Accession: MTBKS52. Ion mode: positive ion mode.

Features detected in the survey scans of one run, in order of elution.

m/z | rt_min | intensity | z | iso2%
686.127 | 14.71 | 2.0e1 | - | -
1173.703 | 14.71 | 1.7e1 | - | -
269.177 | 14.71 | 2.9e1 | - | -
502.731 | 14.71 | 2.6e1 | - | -
291.114 | 14.71 | 2.0e1 | - | -
508.489 | 14.71 | 2.0e1 | - | -
685.137 | 14.72 | 3.7e1 | - | -
1024.468 | 14.72 | 2.3e1 | - | -
568.612 | 14.72 | 1.8e1 | - | -
542.207 | 14.73 | 3.9e1 | - | -
466.439 | 14.73 | 2.5e1 | - | -
503.239 | 14.73 | 2.4e1 | - | -
548.519 | 14.73 | 2.1e1 | - | -
620.611 | 14.73 | 2.0e1 | - | -
291.618 | 14.74 | 2.7e1 | - | -
641.122 | 14.74 | 2.6e1 | - | -
578.587 | 14.74 | 2.2e1 | - | -
578.574 | 14.75 | 1.8e1 | - | -
449.268 | 14.76 | 5.9e1 | - | -
1022.487 | 14.76 | 2.5e1 | - | -
648.646 | 14.76 | 2.3e1 | - | -
590.575 | 14.76 | 2.2e1 | - | -
496.503 | 14.76 | 1.7e1 | - | -
602.566 | 14.76 | 1.7e1 | - | -
987.511 | 14.76 | 3.6e1 | - | -
528.333 | 14.76 | 3.5e1 | - | -
506.478 | 14.76 | 1.8e1 | - | -
721.458 | 14.76 | 1.8e1 | - | -
674.439 | 14.77 | 4.5e1 | - | -
497.315 | 14.77 | 4.2e1 | - | -
182.965 | 14.77 | 3.2e1 | - | -
559.398 | 14.77 | 2.4e1 | - | -
338.352 | 14.77 | 1.9e1 | - | -
642.595 | 14.77 | 1.7e1 | - | -
691.454 | 14.78 | 5.4e1 | - | -
497.323 | 14.78 | 4.3e1 | - | -
685.143 | 14.78 | 2.5e1 | - | -
245.886 | 14.79 | 2.6e1 | - | -
592.585 | 14.79 | 2.1e1 | - | -
101.075 | 14.80 | 3.2e1 | - | -
673.437 | 14.81 | 8.7e1 | - | -
383.192 | 14.81 | 4.1e1 | - | -
496.484 | 14.81 | 2.9e1 | - | -
485.293 | 14.81 | 2.4e1 | - | -
989.531 | 14.81 | 2.2e1 | - | -
689.492 | 14.82 | 5.8e1 | 1 | -
354.340 | 14.82 | 4.8e1 | - | -
851.546 | 14.82 | 4.8e1 | - | -
454.740 | 14.82 | 3.3e1 | - | -
987.542 | 14.82 | 2.7e1 | - | -
594.596 | 14.82 | 2.5e1 | - | -
608.616 | 14.82 | 2.3e1 | - | -
636.653 | 14.82 | 2.1e1 | - | -
624.643 | 14.82 | 1.7e1 | - | -
560.537 | 14.82 | 1.7e1 | - | -
966.565 | 14.82 | 3.3e1 | - | -
291.616 | 14.82 | 2.7e1 | - | -
620.616 | 14.82 | 2.6e1 | - | -
509.427 | 14.83 | 7.4e1 | - | -
868.569 | 14.83 | 6.5e1 | 1 | -
506.270 | 14.83 | 6.0e1 | - | -
284.915 | 14.83 | 2.9e1 | - | -
548.532 | 14.83 | 2.8e1 | - | -
182.193 | 14.83 | 1.7e1 | - | -
101.073 | 14.84 | 3.4e1 | - | -
582.585 | 14.84 | 2.4e1 | - | -
852.558 | 14.84 | 2.2e1 | - | -
524.517 | 14.85 | 2.4e1 | - | -
484.286 | 14.85 | 2.0e1 | - | -
467.283 | 14.86 | 6.5e1 | - | -
633.419 | 14.86 | 3.0e1 | - | -
115.970 | 14.86 | 2.8e1 | - | -
141.981 | 14.87 | 5.9e1 | - | -
967.558 | 14.87 | 4.1e1 | - | -
522.503 | 14.87 | 3.0e1 | - | -
542.215 | 14.87 | 3.6e1 | - | -
480.451 | 14.87 | 2.6e1 | - | -
648.663 | 14.87 | 2.0e1 | - | -
482.480 | 14.87 | 1.8e1 | - | -
243.889 | 14.88 | 7.8e1 | - | -
600.437 | 14.88 | 4.3e1 | - | -
510.514 | 14.88 | 3.5e1 | - | -
543.207 | 14.88 | 3.4e1 | - | -
520.487 | 14.88 | 2.8e1 | - | -
634.632 | 14.88 | 2.1e1 | - | -
566.575 | 14.89 | 3.2e1 | - | -
615.411 | 14.89 | 3.0e1 | - | -
546.511 | 14.89 | 2.0e1 | - | -
271.097 | 14.90 | 5.0e1 | - | -
604.588 | 14.90 | 2.8e1 | - | -
165.991 | 14.90 | 2.1e1 | - | -
622.635 | 14.90 | 2.0e1 | - | -
633.429 | 14.91 | 2.9e1 | 1 | -
616.410 | 14.91 | 2.5e1 | - | -
604.576 | 14.91 | 2.1e1 | - | -
609.629 | 14.91 | 1.8e1 | - | -
989.552 | 14.91 | 1.7e1 | - | -
223.991 | 14.92 | 3.3e1 | - | -
522.511 | 14.92 | 3.2e1 | - | -
568.588 | 14.92 | 2.6e1 | - | -
578.212 | 14.92 | 2.2e1 | - | -
314.286 | 14.93 | 6.8e1 | - | -
468.285 | 14.93 | 2.2e1 | - | -
270.100 | 14.93 | 6.8e1 | - | -
186.985 | 14.93 | 4.3e1 | - | -
271.099 | 14.93 | 3.6e1 | - | -
536.523 | 14.93 | 2.9e1 | - | -
606.611 | 14.93 | 2.3e1 | - | -
560.519 | 14.93 | 1.7e1 | - | -
594.605 | 14.94 | 2.7e1 | - | -
616.578 | 14.94 | 2.5e1 | - | -
685.133 | 14.94 | 2.0e1 | - | -
141.985 | 14.95 | 7.1e1 | - | -
145.958 | 14.95 | 4.2e1 | - | -
628.587 | 14.95 | 1.7e1 | - | -
355.344 | 14.96 | 3.7e1 | - | -
600.425 | 14.96 | 3.3e1 | - | -
562.541 | 14.96 | 2.8e1 | - | -
608.612 | 14.97 | 3.6e1 | - | -
496.494 | 14.97 | 3.4e1 | - | -
642.587 | 14.97 | 1.9e1 | - | -
543.204 | 14.98 | 4.9e1 | 1 | -
564.563 | 14.98 | 2.9e1 | - | -
241.890 | 14.98 | 2.0e1 | - | -
449.275 | 14.98 | 6.2e1 | - | -
576.568 | 14.98 | 3.2e1 | - | -
506.481 | 14.98 | 3.1e1 | - | -
601.430 | 14.98 | 2.1e1 | - | -
314.282 | 14.99 | 9.0e1 | - | -
606.599 | 14.99 | 3.8e1 | - | -
639.152 | 14.99 | 2.9e1 | - | -
563.545 | 14.99 | 1.8e1 | - | -
336.327 | 15.00 | 7.4e1 | - | -
263.242 | 15.00 | 6.8e1 | - | -
599.422 | 15.00 | 4.6e1 | - | -
335.173 | 15.00 | 4.3e1 | - | -
245.229 | 15.00 | 2.7e1 | - | -
610.646 | 15.00 | 2.6e1 | - | -
540.554 | 15.00 | 2.6e1 | - | -
650.674 | 15.00 | 2.5e1 | - | -
636.632 | 15.00 | 2.5e1 | - | -
596.601 | 15.00 | 2.2e1 | - | -
518.481 | 15.00 | 2.2e1 | - | -
494.470 | 15.00 | 2.2e1 | - | -
644.625 | 15.00 | 1.8e1 | - | -
507.482 | 15.00 | 1.8e1 | - | -
117.959 | 15.00 | 1.8e1 | - | -
542.209 | 15.01 | 4.8e1 | - | -
829.508 | 15.01 | 3.9e1 | - | -
304.980 | 15.01 | 2.9e1 | - | -
824.559 | 15.01 | 2.2e1 | - | -
676.667 | 15.01 | 2.0e1 | - | -
642.497 | 15.01 | 1.7e1 | - | -
615.412 | 15.02 | 4.0e1 | - | -
399.406 | 15.02 | 3.8e1 | - | -
534.511 | 15.02 | 3.3e1 | - | -
646.626 | 15.02 | 2.5e1 | - | -
530.350 | 15.02 | 1.7e1 | - | -
336.331 | 15.03 | 6.8e1 | - | -
223.990 | 15.03 | 3.4e1 | - | -
608.608 | 15.03 | 3.0e1 | - | -
283.284 | 15.03 | 2.9e1 | - | -
546.503 | 15.03 | 2.6e1 | - | -
167.994 | 15.03 | 1.8e1 | - | -
539.205 | 15.04 | 7.3e1 | - | -
496.488 | 15.04 | 3.6e1 | - | -
582.596 | 15.04 | 3.2e1 | - | -
524.513 | 15.04 | 3.2e1 | - | -
969.590 | 15.04 | 3.1e1 | - | -
687.152 | 15.04 | 2.7e1 | - | -
526.542 | 15.04 | 2.6e1 | - | -
586.547 | 15.04 | 2.3e1 | - | -
523.248 | 15.04 | 2.2e1 | - | -
662.649 | 15.04 | 2.1e1 | - | -
549.514 | 15.04 | 2.0e1 | - | -
386.210 | 15.04 | 1.8e1 | - | -
713.500 | 15.04 | 5.8e1 | - | -
548.515 | 15.04 | 3.4e1 | - | -
590.571 | 15.04 | 3.4e1 | - | -
508.493 | 15.04 | 3.3e1 | - | -
634.630 | 15.04 | 3.2e1 | - | -
532.496 | 15.04 | 2.9e1 | - | -
117.965 | 15.04 | 2.4e1 | - | -
468.283 | 15.04 | 2.1e1 | - | -
544.217 | 15.04 | 1.8e1 | - | -
592.589 | 15.05 | 3.4e1 | - | -
114.018 | 15.05 | 2.8e1 | - | -
182.192 | 15.05 | 1.9e1 | - | -
186.983 | 15.06 | 5.5e1 | - | -
522.514 | 15.06 | 4.2e1 | - | -
641.126 | 15.06 | 3.2e1 | - | -
824.556 | 15.06 | 2.8e1 | - | -
538.214 | 15.06 | 2.1e1 | - | -
622.275 | 15.07 | 7.3e1 | - | -
620.272 | 15.07 | 4.6e1 | - | -
482.477 | 15.07 | 2.8e1 | - | -
539.553 | 15.07 | 2.0e1 | - | -
676.680 | 15.07 | 1.8e1 | - | -
302.985 | 15.08 | 7.1e1 | - | -
714.485 | 15.08 | 3.9e1 | - | -
510.509 | 15.08 | 3.2e1 | - | -
433.246 | 15.08 | 3.0e1 | - | -
486.301 | 15.08 | 2.7e1 | - | -
1025.478 | 15.08 | 2.0e1 | - | -
385.205 | 15.09 | 3.9e1 | - | -
564.556 | 15.09 | 3.7e1 | - | -
622.643 | 15.09 | 3.5e1 | - | -
644.602 | 15.09 | 2.3e1 | - | -
730.519 | 15.09 | 8.4e1 | 1 | -
542.223 | 15.09 | 4.3e1 | - | -
546.511 | 15.09 | 3.3e1 | - | -
603.573 | 15.10 | 2.2e1 | - | -
286.910 | 15.10 | 1.9e1 | - | -
291.278 | 15.11 | 4.4e1 | - | -
536.529 | 15.11 | 3.8e1 | - | -
608.620 | 15.11 | 3.7e1 | - | -
304.973 | 15.11 | 2.9e1 | - | -
466.262 | 15.11 | 2.5e1 | - | -
572.519 | 15.11 | 2.4e1 | - | -
523.514 | 15.11 | 2.3e1 | - | -
144.987 | 15.12 | 5.5e1 | - | -
291.269 | 15.12 | 4.9e1 | - | -
554.573 | 15.12 | 4.2e1 | - | -
245.888 | 15.12 | 4.1e1 | - | -
580.211 | 15.12 | 4.1e1 | - | -
715.209 | 15.12 | 2.0e1 | - | -
975.573 | 15.13 | 4.7e1 | 1 | -
566.570 | 15.13 | 3.7e1 | - | -
689.150 | 15.13 | 2.3e1 | - | -
550.540 | 15.14 | 3.9e1 | - | -
991.575 | 15.14 | 3.4e1 | - | -
453.792 | 15.14 | 3.3e1 | - | -
523.247 | 15.14 | 3.1e1 | - | -
110.020 | 15.14 | 3.1e1 | - | -
632.621 | 15.14 | 3.1e1 | - | -
676.702 | 15.14 | 2.0e1 | - | -
140.997 | 15.15 | 9.0e1 | - | -
485.297 | 15.15 | 8.5e1 | - | -
115.968 | 15.15 | 6.3e1 | - | -
539.214 | 15.15 | 4.7e1 | - | -
526.545 | 15.15 | 3.5e1 | - | -
494.480 | 15.15 | 2.5e1 | 3 | -
644.621 | 15.15 | 2.3e1 | - | -
484.499 | 15.15 | 2.1e1 | - | -
512.527 | 15.15 | 3.3e1 | - | -
648.654 | 15.15 | 3.2e1 | - | -
582.237 | 15.15 | 2.7e1 | - | -
650.665 | 15.15 | 2.5e1 | - | -
605.580 | 15.15 | 1.8e1 | - | -
637.670 | 15.15 | 1.8e1 | - | -
641.577 | 15.15 | 1.7e1 | - | -
467.285 | 15.16 | 8.7e1 | - | -
302.983 | 15.16 | 5.6e1 | - | -
524.527 | 15.16 | 4.3e1 | - | -
536.519 | 15.16 | 3.6e1 | - | -
506.484 | 15.16 | 3.0e1 | - | -
641.133 | 15.16 | 2.7e1 | - | -
577.567 | 15.16 | 2.3e1 | - | -
544.494 | 15.16 | 2.1e1 | - | -
291.622 | 15.16 | 1.9e1 | - | -
514.536 | 15.16 | 1.8e1 | - | -
659.621 | 15.16 | 1.7e1 | - | -
508.287 | 15.17 | 6.7e1 | - | -
538.529 | 15.17 | 5.0e1 | - | -
508.490 | 15.17 | 3.9e1 | - | -
622.633 | 15.17 | 3.6e1 | - | -
146.983 | 15.17 | 2.6e1 | - | -
256.921 | 15.17 | 2.4e1 | - | -
593.580 | 15.17 | 2.2e1 | - | -
480.459 | 15.17 | 2.1e1 | - | -
504.463 | 15.17 | 1.9e1 | - | -
509.283 | 15.17 | 1.8e1 | - | -
167.991 | 15.17 | 1.7e1 | - | -
145.959 | 15.18 | 5.8e1 | - | -
138.983 | 15.18 | 4.3e1 | - | -
678.488 | 15.18 | 3.4e1 | - | -
970.608 | 15.18 | 3.3e1 | - | -
596.602 | 15.18 | 3.2e1 | - | -
482.475 | 15.18 | 2.8e1 | - | -
581.579 | 15.18 | 2.4e1 | - | -
658.627 | 15.18 | 2.2e1 | - | -
617.433 | 15.19 | 6.8e1 | - | -
101.012 | 15.19 | 4.3e1 | - | -
592.593 | 15.19 | 3.4e1 | - | -
616.428 | 15.19 | 3.3e1 | - | -
662.668 | 15.19 | 2.7e1 | - | -
584.247 | 15.19 | 2.0e1 | - | -
540.215 | 15.19 | 1.7e1 | - | -
630.603 | 15.19 | 1.7e1 | - | -
600.428 | 15.20 | 5.3e1 | - | -
871.506 | 15.20 | 4.1e1 | - | -
633.426 | 15.20 | 4.1e1 | - | -
284.920 | 15.20 | 3.5e1 | - | -
649.426 | 15.20 | 3.0e1 | - | -
380.347 | 15.20 | 2.4e1 | - | -
100.965 | 15.20 | 2.1e1 | - | -
634.438 | 15.20 | 2.0e1 | - | -
609.620 | 15.20 | 1.9e1 | - | -
599.422 | 15.20 | 5.6e1 | - | -
552.550 | 15.20 | 4.7e1 | - | -
871.515 | 15.20 | 4.2e1 | - | -
866.565 | 15.20 | 2.0e1 | - | -
508.279 | 15.21 | 7.3e1 | - | -
543.211 | 15.21 | 6.5e1 | - | -
523.247 | 15.21 | 3.1e1 | - | -
674.666 | 15.21 | 1.9e1 | - | -
314.282 | 15.22 | 7.5e1 | - | -
223.995 | 15.22 | 4.2e1 | - | -
580.222 | 15.22 | 3.6e1 | - | -
618.610 | 15.22 | 3.6e1 | - | -
539.539 | 15.22 | 3.5e1 | - | -
494.474 | 15.22 | 2.9e1 | - | -
523.510 | 15.22 | 2.2e1 | - | -
186.981 | 15.23 | 5.0e1 | - | -
715.201 | 15.23 | 2.5e1 | - | -
313.907 | 15.23 | 2.0e1 | - | -
824.560 | 15.24 | 7.0e1 | 1 | -
302.980 | 15.24 | 5.3e1 | - | -
593.275 | 15.24 | 4.8e1 | - | -
596.616 | 15.24 | 3.6e1 | - | -
600.564 | 15.24 | 2.6e1 | - | -
682.160 | 15.24 | 2.3e1 | - | -
182.193 | 15.24 | 2.0e1 | - | -
100.014 | 15.25 | 7.0e1 | - | -
538.551 | 15.25 | 5.3e1 | - | -
453.802 | 15.25 | 3.7e1 | - | -
273.132 | 15.25 | 3.3e1 | - | -
101.510 | 15.26 | 5.1e1 | - | -
165.994 | 15.26 | 4.4e1 | - | -
142.994 | 15.26 | 3.9e1 | - | -
138.981 | 15.26 | 3.5e1 | - | -
588.550 | 15.26 | 3.0e1 | - | -
660.653 | 15.26 | 2.7e1 | - | -
113.969 | 15.26 | 2.1e1 | - | -
497.505 | 15.26 | 1.7e1 | - | -
534.507 | 15.26 | 4.6e1 | - | -
591.571 | 15.26 | 2.7e1 | - | -
586.558 | 15.26 | 2.5e1 | - | -
688.686 | 15.26 | 2.5e1 | - | -
244.893 | 15.26 | 2.0e1 | - | -
144.986 | 15.27 | 5.9e1 | - | -
594.602 | 15.27 | 4.4e1 | - | -
553.556 | 15.27 | 3.9e1 | - | -
308.299 | 15.27 | 2.4e1 | - | -
578.574 | 15.28 | 4.5e1 | - | -
539.210 | 15.28 | 3.8e1 | - | -
620.621 | 15.28 | 3.5e1 | - | -
614.571 | 15.28 | 2.5e1 | - | -
521.496 | 15.28 | 2.3e1 | - | -
715.214 | 15.28 | 2.1e1 | - | -
671.635 | 15.28 | 1.9e1 | - | -
245.885 | 15.29 | 4.9e1 | - | -
525.535 | 15.29 | 2.0e1 | - | -
558.509 | 15.29 | 1.9e1 | - | -
284.916 | 15.30 | 4.5e1 | - | -
606.599 | 15.30 | 4.5e1 | - | -
563.537 | 15.30 | 2.9e1 | - | -
632.627 | 15.30 | 2.8e1 | - | -
674.657 | 15.30 | 2.2e1 | - | -
647.644 | 15.30 | 2.1e1 | - | -
569.584 | 15.30 | 2.0e1 | - | -
592.591 | 15.31 | 5.2e1 | - | -
536.527 | 15.31 | 5.1e1 | - | -
676.685 | 15.31 | 2.9e1 | - | -
182.967 | 15.31 | 6.9e1 | - | -
593.589 | 15.31 | 6.0e1 | - | -
467.283 | 15.31 | 5.9e1 | - | -
442.333 | 15.31 | 4.3e1 | - | -
595.614 | 15.31 | 3.0e1 | - | -
575.552 | 15.31 | 2.3e1 | - | -
570.182 | 15.31 | 2.0e1 | - | -
552.567 | 15.32 | 5.1e1 | - | -
165.997 | 15.32 | 4.2e1 | - | -
625.268 | 15.32 | 3.5e1 | - | -
602.568 | 15.32 | 3.5e1 | - | -
650.661 | 15.32 | 3.0e1 | - | -
664.675 | 15.32 | 2.9e1 | - | -
633.620 | 15.32 | 2.6e1 | - | -
580.593 | 15.33 | 5.1e1 | - | -
657.265 | 15.33 | 3.5e1 | - | -
526.544 | 15.33 | 3.3e1 | - | -
549.535 | 15.33 | 2.8e1 | - | -
616.274 | 15.33 | 2.7e1 | - | -
597.617 | 15.33 | 2.6e1 | - | -
244.884 | 15.33 | 2.2e1 | - | -
600.428 | 15.34 | 7.7e1 | - | -
578.566 | 15.34 | 5.8e1 | - | -
618.430 | 15.34 | 3.3e1 | - | -
146.980 | 15.34 | 2.8e1 | - | -
453.798 | 15.34 | 2.7e1 | - | -
684.645 | 15.34 | 2.2e1 | - | -
828.553 | 15.35 | 6.1e1 | - | -
510.500 | 15.35 | 5.6e1 | - | -
270.283 | 15.35 | 3.9e1 | - | -
505.273 | 15.35 | 3.1e1 | - | -
565.552 | 15.35 | 3.0e1 | - | -
537.520 | 15.35 | 2.6e1 | - | -
507.482 | 15.35 | 2.1e1 | - | -
670.615 | 15.35 | 1.9e1 | - | -
494.827 | 15.35 | 1.7e1 | - | -
